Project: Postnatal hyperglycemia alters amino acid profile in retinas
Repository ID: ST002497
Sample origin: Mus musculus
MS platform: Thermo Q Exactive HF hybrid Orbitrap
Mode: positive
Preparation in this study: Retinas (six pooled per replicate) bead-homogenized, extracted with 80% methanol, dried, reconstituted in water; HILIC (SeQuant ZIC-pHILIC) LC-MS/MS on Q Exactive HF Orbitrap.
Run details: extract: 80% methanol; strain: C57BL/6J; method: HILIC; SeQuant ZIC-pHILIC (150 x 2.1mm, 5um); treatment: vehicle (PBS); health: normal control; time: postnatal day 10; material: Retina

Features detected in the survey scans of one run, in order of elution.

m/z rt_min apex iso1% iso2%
137.0820 7.01 1.1e5 - -
222.7892 7.01 1.0e5 - -
273.0015 7.01 1.0e5 - -
155.0754 7.01 9.5e4 - -
275.0907 7.01 4.9e4 - -
226.1920 7.01 4.4e4 - -
136.9574 7.03 4.2e5 - -
164.0374 7.03 1.5e5 - -
244.1111 7.03 8.4e4 - -
136.0375 7.03 8.1e4 - -
136.9008 7.03 6.7e4 - -
138.0133 7.03 5.7e4 - -
236.1495 7.03 5.7e4 - -
137.1275 7.03 5.5e4 - -
183.1854 7.03 4.5e4 - -
203.1023 7.03 4.4e4 - -
90.0555 7.03 3.3e4 - -
137.1322 7.05 2.9e5 - -
317.0477 7.05 2.7e5 - -
241.9918 7.05 7.0e4 - -
453.0863 7.05 6.3e4 - -
200.1278 7.05 4.0e4 - -
136.9591 7.07 3.4e5 - -
130.9667 7.07 8.6e4 - -
339.0295 7.07 6.3e4 - -
297.0659 7.07 3.6e4 - -
210.0499 7.07 3.4e4 - -
159.0647 7.09 1.4e5 - -
138.0789 7.09 1.3e5 - -
137.4910 7.09 6.3e4 - -
206.0445 7.09 5.2e4 - -
386.1177 7.09 4.8e4 - -
327.0077 7.09 4.3e4 - -
208.0983 7.09 4.3e4 - -
137.2394 7.09 4.1e4 - -
160.0389 7.09 3.7e4 - -
213.1230 7.12 2.1e5 - -
206.1019 7.12 1.2e5 - -
876.1174 7.12 5.8e4 - -
130.0863 7.12 3.4e4 - -
